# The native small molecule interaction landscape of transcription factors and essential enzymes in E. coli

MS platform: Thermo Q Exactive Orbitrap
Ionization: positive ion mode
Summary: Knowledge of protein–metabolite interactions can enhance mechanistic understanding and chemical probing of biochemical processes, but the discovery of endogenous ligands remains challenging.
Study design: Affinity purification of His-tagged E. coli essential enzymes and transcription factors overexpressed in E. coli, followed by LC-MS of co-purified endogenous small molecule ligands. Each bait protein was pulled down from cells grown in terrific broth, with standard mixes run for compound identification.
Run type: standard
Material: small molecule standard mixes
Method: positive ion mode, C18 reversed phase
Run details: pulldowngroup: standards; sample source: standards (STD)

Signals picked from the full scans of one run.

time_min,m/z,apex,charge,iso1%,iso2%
0.53,204.496,1.8e5,-,-,-
0.53,320.997,1.7e5,-,-,-
0.53,226.969,1.6e5,-,-,-
0.53,489.115,1.6e5,-,-,-
0.53,157.990,1.4e5,-,-,-
0.53,419.062,1.4e5,-,-,-
0.53,185.993,1.4e5,-,-,-
0.53,309.007,1.3e5,-,-,-
0.53,272.020,1.2e5,-,-,-
0.53,259.963,1.2e5,-,-,-
0.53,217.955,1.2e5,-,-,-
0.53,304.888,1.1e5,-,-,-
0.53,324.945,1.1e5,-,-,-
0.53,372.940,1.1e5,-,-,-
0.53,193.953,1.0e5,-,-,-
0.53,183.000,9.3e4,-,-,-
0.53,340.908,9.0e4,-,-,-
0.53,282.964,8.8e4,-,-,-
0.53,186.943,8.7e4,-,-,-
0.53,369.873,8.4e4,-,-,-
0.53,382.919,7.7e4,-,-,-
0.53,285.889,6.7e4,-,-,-
0.53,241.986,6.1e4,-,-,-
0.54,168.962,3.8e5,-,-,-
0.54,163.043,3.8e5,-,-,-
0.54,241.973,3.6e5,-,-,-
0.54,154.993,3.6e5,-,-,-
0.54,240.965,3.5e5,-,-,-
0.54,185.964,3.3e5,-,-,-
0.54,223.962,3.2e5,-,-,-
0.54,174.951,3.2e5,-,-,-
0.54,179.954,3.0e5,-,-,-
0.54,368.903,3.0e5,-,-,-
0.54,323.945,2.8e5,-,-,-
0.54,267.963,2.8e5,-,-,-
0.54,181.915,2.7e5,-,-,-
0.54,355.895,2.7e5,-,-,-
0.54,184.995,2.6e5,-,-,-
0.54,238.960,2.5e5,-,-,-
0.54,179.936,2.4e5,-,-,-
0.54,155.991,2.4e5,-,-,-
0.54,304.988,2.3e5,-,-,-
0.54,239.958,2.2e5,-,-,-
0.54,337.884,2.2e5,-,-,-
0.54,176.008,2.2e5,-,-,-
0.54,190.946,2.2e5,-,-,-
0.54,271.966,2.1e5,-,-,-
0.54,406.885,2.1e5,-,-,-
0.54,162.951,2.1e5,-,-,-
0.54,415.898,2.1e5,-,-,-
0.54,230.960,2.1e5,-,-,-
0.54,295.969,2.1e5,-,-,-
0.54,182.977,1.9e5,-,-,-
0.54,278.921,1.9e5,-,-,-
0.54,347.982,1.8e5,-,-,-
0.54,268.959,1.8e5,-,-,-
0.54,161.944,1.8e5,-,-,-
0.54,259.024,1.8e5,-,-,-
0.54,168.020,1.7e5,-,-,-
0.54,253.973,1.5e5,-,-,-
0.54,323.868,1.5e5,-,-,-
0.54,350.893,1.4e5,-,-,-
0.54,194.923,1.3e5,-,-,-
0.54,241.967,1.2e5,-,-,-
0.54,307.873,1.2e5,-,-,-
0.54,378.891,1.2e5,-,-,-
0.54,286.933,9.9e4,-,-,-
0.54,184.939,9.8e4,-,-,-
0.54,328.872,9.8e4,-,-,-
0.54,265.968,9.7e4,-,-,-
0.54,266.950,9.4e4,-,-,-
0.54,327.002,8.7e4,-,-,-
0.54,308.881,7.0e4,-,-,-
0.56,236.971,3.3e5,-,-,-
0.56,236.017,3.2e5,-,-,-
0.56,221.006,3.0e5,-,-,-
0.56,214.970,3.0e5,-,-,-
0.56,471.911,2.6e5,-,-,-
0.56,336.876,2.5e5,-,-,-
0.56,393.897,2.4e5,-,-,-
0.56,340.871,2.3e5,-,-,-
0.56,346.993,2.3e5,-,-,-
0.56,284.983,2.2e5,-,-,-
0.56,278.870,1.9e5,-,-,-
0.56,265.952,1.8e5,-,-,-
0.56,264.953,1.8e5,-,-,-
0.56,223.980,1.8e5,-,-,-
0.56,356.885,1.8e5,-,-,-
0.56,226.010,1.4e5,-,-,-
0.56,176.967,1.4e5,-,-,-
0.56,239.966,1.2e5,-,-,-
0.56,267.974,1.2e5,-,-,-
0.56,273.950,1.1e5,-,-,-
0.56,218.481,1.1e5,-,-,-
0.56,261.954,1.1e5,-,-,-
0.56,204.449,1.1e5,-,-,-
0.56,396.856,8.2e4,-,-,-
0.56,395.860,7.8e4,-,-,-
0.56,249.042,6.8e4,-,-,-
0.56,332.983,6.5e4,-,-,-
0.56,412.800,6.5e4,-,-,-
0.57,533.967,3.1e5,-,-,-
0.57,219.465,2.3e5,-,-,-
0.57,300.975,2.2e5,-,-,-
0.57,372.900,1.9e5,-,-,-
0.57,227.007,1.9e5,-,-,-
0.57,394.096,1.8e5,-,-,-
0.57,396.039,1.4e5,-,-,-
0.57,458.842,1.4e5,-,-,-
0.57,439.808,1.3e5,-,-,-
0.57,272.979,1.2e5,-,-,-
0.57,225.963,1.2e5,-,-,-
0.57,163.922,1.1e5,-,-,-
0.57,484.805,1.1e5,-,-,-
0.57,311.918,1.0e5,-,-,-
0.57,326.892,9.4e4,-,-,-
0.57,265.977,8.6e4,-,-,-
0.57,394.917,7.4e4,-,-,-
0.57,464.791,6.7e4,-,-,-
0.57,478.814,6.1e4,-,-,-
0.59,486.801,3.5e5,-,-,-
0.59,314.892,2.7e5,-,-,-
0.59,396.806,2.5e5,-,-,-
0.59,163.959,2.1e5,-,-,-
0.59,398.228,2.1e5,-,-,-
0.59,227.975,2.0e5,-,-,-
0.59,370.940,1.8e5,-,-,-
0.59,472.821,1.6e5,-,-,-
0.59,211.960,1.6e5,-,-,-
0.59,490.864,1.5e5,-,-,-
0.59,311.888,1.4e5,-,-,-
0.59,266.920,1.3e5,-,-,-
0.59,288.926,1.3e5,-,-,-
0.59,542.736,1.2e5,-,-,-
0.59,294.885,1.2e5,-,-,-
0.59,175.959,1.2e5,-,-,-
0.59,268.444,1.1e5,-,-,-
0.59,275.925,1.1e5,-,-,-
0.59,273.999,1.0e5,-,-,-
0.59,269.427,9.3e4,-,-,-
0.59,206.970,9.0e4,-,-,-
0.59,316.844,8.4e4,-,-,-
0.59,422.874,8.4e4,-,-,-
0.59,291.034,7.8e4,-,-,-
0.59,256.444,7.6e4,-,-,-
0.59,398.806,7.5e4,-,-,-
0.59,197.980,7.5e4,-,-,-
0.59,354.887,7.1e4,-,-,-
0.59,293.878,6.3e4,-,-,-
0.59,490.815,5.6e4,-,-,-
0.59,409.814,5.5e4,-,-,-
0.60,386.917,3.2e5,-,-,-
0.60,323.879,3.2e5,-,-,-
0.60,182.941,3.1e5,-,-,-
0.60,285.933,2.7e5,-,-,-
0.60,384.855,2.6e5,-,-,-
0.60,314.847,2.4e5,-,-,-
0.60,292.926,2.3e5,-,-,-
0.60,207.969,2.3e5,-,-,-
0.60,340.891,2.2e5,1,33,-
0.60,327.900,2.1e5,-,-,-
0.60,261.021,1.8e5,-,-,-
0.60,429.853,1.8e5,-,-,-
0.60,388.912,1.4e5,-,-,-
0.60,181.011,1.3e5,-,-,-
0.60,268.886,1.2e5,-,-,-
0.60,152.951,1.1e5,-,-,-
0.60,410.854,1.0e5,-,-,-
0.60,283.933,9.1e4,-,-,-
0.60,328.908,8.4e4,-,-,-
0.60,394.808,7.9e4,-,-,-
0.60,427.824,7.8e4,-,-,-
0.60,159.007,7.3e4,-,-,-
0.60,398.901,6.9e4,-,-,-
0.60,391.863,6.4e4,-,-,-
0.60,221.013,6.2e4,-,-,-
0.62,234.988,3.3e5,-,-,-
0.62,332.858,1.8e5,-,-,-
0.62,457.848,1.7e5,-,-,-
0.62,292.995,1.7e5,-,-,-
0.62,205.001,1.3e5,-,-,-
0.62,328.937,1.1e5,-,-,-
0.62,500.824,9.3e4,-,-,-
0.62,158.954,8.1e4,-,-,-
0.62,389.326,8.0e4,-,-,-
0.62,415.874,7.4e4,-,-,-
0.62,239.003,7.0e4,-,-,-
0.62,296.951,5.7e4,-,-,-
0.62,454.834,4.9e4,-,-,-
0.63,341.915,2.6e5,-,-,-
0.63,270.975,2.0e5,-,-,-
0.63,158.117,2.0e5,-,-,-
0.63,306.906,2.0e5,-,-,-
0.63,193.970,1.8e5,-,-,-
0.63,306.009,1.6e5,-,-,-
0.63,251.975,1.6e5,-,-,-
0.63,249.004,1.4e5,-,-,-
0.63,356.902,1.1e5,-,-,-
0.63,185.042,1.1e5,-,-,-
0.63,164.970,1.1e5,-,-,-
0.63,244.973,1.0e5,-,-,-
0.63,428.894,8.8e4,-,-,-
0.63,374.858,7.7e4,-,-,-
0.63,326.941,7.3e4,-,-,-
0.63,154.947,6.5e4,-,-,-
0.63,213.001,6.4e4,-,-,-
0.63,334.913,5.1e4,-,-,-
0.65,275.039,3.5e5,-,-,-
0.65,432.920,3.2e5,-,-,-
0.65,165.938,2.1e5,-,-,-
0.65,197.956,2.0e5,-,-,-
0.65,199.021,1.8e5,-,-,-
0.65,492.923,1.7e5,-,-,-
0.65,182.902,1.3e5,-,-,-
0.65,450.886,8.9e4,-,-,-
0.66,276.981,3.6e5,-,-,-
0.66,382.900,3.3e5,-,-,-
0.66,342.955,3.1e5,-,-,-
0.66,192.981,2.8e5,-,-,-
0.66,354.905,2.1e5,-,-,-
0.66,229.051,2.1e5,-,-,-
0.66,460.915,2.0e5,-,-,-
0.66,215.036,1.8e5,-,-,-
0.66,195.960,1.5e5,-,-,-
0.66,278.980,1.5e5,-,-,-
0.66,210.991,1.3e5,-,-,-
0.66,225.020,1.3e5,-,-,-
0.66,372.916,1.1e5,-,-,-
0.66,336.894,8.9e4,-,-,-
0.66,267.988,8.4e4,-,-,-
0.66,243.031,7.2e4,-,-,-
0.66,481.725,5.5e4,-,-,-
0.66,279.064,3.9e4,-,-,-
0.68,432.871,6.2e4,-,-,-
0.70,220.932,4.5e4,-,-,-
0.71,307.041,1.2e5,-,-,-
0.71,306.841,7.0e4,-,-,-
0.71,334.855,5.3e4,-,-,-
0.71,234.911,4.3e4,-,-,-
0.73,277.881,1.0e5,-,-,-
0.73,150.969,8.6e4,-,-,-
0.73,424.777,8.5e4,-,-,-
0.73,291.897,6.4e4,-,-,-
0.73,347.817,4.4e4,-,-,-
0.73,245.865,4.0e4,-,-,-
0.73,285.894,3.6e4,-,-,-
0.73,540.744,3.1e4,-,-,-
0.74,313.991,3.4e5,-,-,-
0.74,244.867,2.3e5,-,-,-
0.74,273.979,2.0e5,-,-,-
0.74,315.989,1.8e5,-,-,-
0.74,350.881,1.4e5,-,-,-
0.74,175.052,1.3e5,-,-,-
0.74,263.902,1.0e5,-,-,-
0.74,365.855,1.0e5,-,-,-
0.74,451.918,8.3e4,-,-,-
0.74,228.940,4.4e4,-,-,-
0.74,465.780,4.3e4,-,-,-
0.74,257.888,4.3e4,-,-,-
0.74,404.793,4.3e4,-,-,-
0.74,225.886,4.2e4,-,-,-
0.74,375.840,3.1e4,-,-,-
0.76,332.841,9.1e4,-,-,-
0.76,249.886,6.9e4,-,-,-
0.76,248.862,3.6e4,-,-,-
0.77,271.967,3.8e5,-,-,-
0.77,357.894,2.4e5,-,-,-
0.77,417.898,2.3e5,-,-,-
0.77,289.978,1.9e5,-,-,-
0.77,317.973,1.8e5,-,-,-
0.77,385.889,1.7e5,-,-,-
0.77,263.876,1.6e5,-,-,-
0.77,345.944,1.5e5,-,-,-
0.77,349.981,1.4e5,-,-,-
0.77,218.024,1.4e5,-,-,-
0.77,232.040,1.2e5,-,-,-
0.77,278.027,1.2e5,-,-,-
0.77,211.964,1.2e5,-,-,-
0.77,276.910,9.4e4,-,-,-
0.77,339.884,8.9e4,-,-,-
0.77,400.801,7.3e4,-,-,-
0.77,168.938,6.6e4,-,-,-
0.77,193.953,6.1e4,-,-,-
0.77,202.964,4.8e4,-,-,-
0.77,464.723,3.7e4,-,-,-
0.79,349.811,1.5e5,-,-,-
0.79,266.872,1.0e5,-,-,-
0.79,267.871,3.1e4,-,-,-
0.81,366.863,4.6e4,-,-,-
0.82,192.972,1.2e5,-,-,-
0.82,235.950,7.2e4,-,-,-
0.82,330.327,5.9e4,-,-,-
0.82,164.948,5.5e4,-,-,-
0.82,268.860,3.2e4,-,-,-
0.84,263.945,1.6e5,-,-,-
0.84,217.957,1.2e5,-,-,-
0.84,291.957,1.2e5,-,-,-
0.84,249.947,1.2e5,-,-,-
0.84,391.882,1.1e5,-,-,-
0.84,221.952,1.1e5,-,-,-
0.84,469.896,9.6e4,-,-,-
0.84,175.946,8.7e4,-,-,-
0.84,219.986,8.5e4,-,-,-
0.84,261.996,7.3e4,-,-,-
0.84,234.001,7.1e4,-,-,-
0.84,279.976,6.6e4,-,-,-
0.84,247.967,6.4e4,-,-,-
0.84,379.931,6.3e4,-,-,-
0.84,276.893,5.7e4,-,-,-
0.84,280.935,4.2e4,-,-,-
0.84,173.870,3.7e4,-,-,-
0.84,382.802,2.7e4,-,-,-
0.86,316.797,9.1e4,-,-,-
0.86,202.873,7.9e4,-,-,-
0.86,219.876,6.8e4,-,-,-
0.86,467.747,6.1e4,-,-,-
0.86,190.964,5.8e4,-,-,-
0.86,195.026,4.3e4,-,-,-
0.86,239.946,3.6e4,-,-,-
0.86,348.071,3.3e4,-,-,-
0.86,265.967,3.1e4,-,-,-
0.87,318.792,3.8e5,-,-,-
0.87,363.790,3.7e5,-,-,-
0.87,163.977,3.4e5,-,-,-
0.87,190.872,3.4e5,-,-,-
0.87,218.868,2.8e5,-,-,-
0.87,274.897,2.6e5,-,-,-
0.87,158.974,2.6e5,-,-,-
0.87,379.834,2.0e5,-,-,-
0.87,309.908,1.9e5,1,18,-
0.87,179.880,1.8e5,-,-,-
0.87,172.990,1.7e5,-,-,-
0.87,350.467,7.9e4,-,-,-
0.87,206.888,7.2e4,-,-,-
0.87,178.922,5.8e4,-,-,-
0.87,312.889,5.8e4,-,-,-
0.87,466.788,5.7e4,-,-,-
0.87,164.084,5.7e4,-,-,-
0.87,406.793,4.7e4,-,-,-
0.87,199.943,3.2e4,-,-,-
0.87,453.859,3.1e4,-,-,-
0.87,354.769,2.8e4,-,-,-
0.89,219.048,9.4e4,-,-,-
0.89,279.946,8.7e4,-,-,-
0.89,195.875,8.1e4,-,-,-
0.89,159.946,8.1e4,-,-,-
0.89,191.881,6.0e4,-,-,-
0.89,495.741,6.0e4,-,-,-
0.89,159.982,4.3e4,-,-,-
0.89,174.962,3.7e4,-,-,-
0.89,316.856,3.7e4,-,-,-
0.89,445.161,3.5e4,-,-,-
0.89,320.831,3.1e4,-,-,-
0.89,153.034,2.9e4,-,-,-
0.89,288.925,2.8e4,-,-,-
0.89,660.308,2.6e4,-,-,-
0.90,287.033,1.5e5,-,-,-
0.90,257.071,1.2e5,-,-,-
0.90,347.036,1.1e5,-,-,-
0.90,285.066,5.7e4,-,-,-
0.90,293.896,5.0e4,-,-,-
0.90,511.786,3.5e4,-,-,-
0.90,264.911,3.5e4,-,-,-
0.90,295.921,3.1e4,-,-,-
0.92,315.027,2.3e5,-,-,-
0.92,414.952,1.1e5,-,-,-
0.92,215.103,9.1e4,-,-,-
0.92,268.868,4.7e4,-,-,-
0.92,275.897,3.8e4,-,-,-
0.92,260.878,3.6e4,-,-,-
0.92,367.822,2.9e4,-,-,-
0.94,189.977,5.2e4,-,-,-
0.94,170.118,4.4e4,-,-,-
0.94,175.018,4.2e4,-,-,-
0.94,350.819,3.8e4,-,-,-
0.94,306.920,3.1e4,-,-,-
0.94,494.734,3.0e4,-,-,-
0.95,377.806,5.2e4,-,-,-
0.95,204.980,5.1e4,-,-,-
0.95,420.809,2.3e4,-,-,-
0.97,181.987,7.6e4,-,-,-
0.97,210.948,6.6e4,-,-,-
0.97,211.907,2.6e4,-,-,-
0.99,240.938,8.6e4,-,-,-
0.99,397.881,4.1e4,-,-,-
0.99,255.232,3.5e4,-,-,-
0.99,232.975,3.5e4,-,-,-
1.00,248.901,3.5e5,-,-,-
1.00,236.948,7.3e4,-,-,-
1.00,282.913,4.5e4,-,-,-
1.00,234.899,3.4e4,-,-,-
1.00,272.917,3.2e4,-,-,-
1.00,386.821,3.0e4,-,-,-
1.00,315.913,2.8e4,-,-,-
1.02,197.891,1.9e5,-,-,-
1.02,266.938,1.5e5,-,-,-
1.02,384.819,1.1e5,-,-,-
1.02,265.901,6.4e4,-,-,-
1.02,388.886,4.9e4,-,-,-
1.02,439.843,3.4e4,-,-,-
